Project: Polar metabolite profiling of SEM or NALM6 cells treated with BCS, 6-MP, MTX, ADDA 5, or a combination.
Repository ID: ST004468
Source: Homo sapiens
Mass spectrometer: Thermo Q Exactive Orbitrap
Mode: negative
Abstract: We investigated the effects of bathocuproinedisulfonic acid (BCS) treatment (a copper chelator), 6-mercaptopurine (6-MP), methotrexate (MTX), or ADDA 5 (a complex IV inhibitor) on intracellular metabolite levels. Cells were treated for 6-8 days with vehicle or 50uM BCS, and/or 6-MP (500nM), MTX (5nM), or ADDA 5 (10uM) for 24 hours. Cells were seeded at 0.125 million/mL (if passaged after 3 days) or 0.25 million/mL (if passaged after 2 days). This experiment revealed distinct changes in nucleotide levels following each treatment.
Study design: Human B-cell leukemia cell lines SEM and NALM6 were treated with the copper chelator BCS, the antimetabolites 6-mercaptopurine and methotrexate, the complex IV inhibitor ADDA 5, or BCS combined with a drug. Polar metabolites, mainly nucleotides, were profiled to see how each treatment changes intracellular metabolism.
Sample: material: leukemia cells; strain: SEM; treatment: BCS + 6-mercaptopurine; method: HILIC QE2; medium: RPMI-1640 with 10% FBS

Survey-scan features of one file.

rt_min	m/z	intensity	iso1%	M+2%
8.53	257.031	2.4e5	-	-
8.53	497.024	2.3e5	-	-
8.53	379.069	2.2e5	-	-
8.53	338.077	2.2e5	-	-
8.53	393.049	2.0e5	-	-
8.53	349.077	1.9e5	-	-
8.55	396.960	1.5e6	-	-
8.55	316.036	6.4e5	-	-
8.55	435.059	2.9e5	-	-
8.55	144.008	2.8e6	-	-
8.55	362.042	1.5e6	-	-
8.55	235.046	1.2e6	4	-
8.55	316.068	1.2e6	9	-
8.55	229.977	1.1e6	-	-
8.55	206.031	1.0e6	-	-
8.55	196.987	4.1e5	-	-
8.55	333.028	4.0e5	-	-
8.55	115.001	3.1e5	-	-
8.55	229.987	2.7e5	-	-
8.55	360.039	2.6e5	-	-
8.55	330.047	2.2e5	-	-
8.55	309.082	2.1e5	-	-
8.55	389.054	2.0e5	-	-
8.55	361.041	1.9e5	-	-
8.57	298.025	1.2e6	-	-
8.58	344.031	1.2e6	-	-
8.58	313.018	9.6e5	-	-
8.58	301.038	7.6e5	-	-
8.58	86.001	6.7e5	-	-
8.58	202.974	5.5e5	-	-
8.58	375.998	5.3e5	32	-
8.58	293.051	4.7e5	-	-
8.58	371.047	2.9e5	-	-
8.58	390.048	2.9e5	-	-
8.58	373.078	2.4e5	-	-
8.58	283.987	2.3e5	-	-
8.58	229.036	1.9e5	-	-
8.58	319.031	1.9e5	-	-
8.60	182.989	1.5e6	-	-
8.60	127.005	1.3e6	-	-
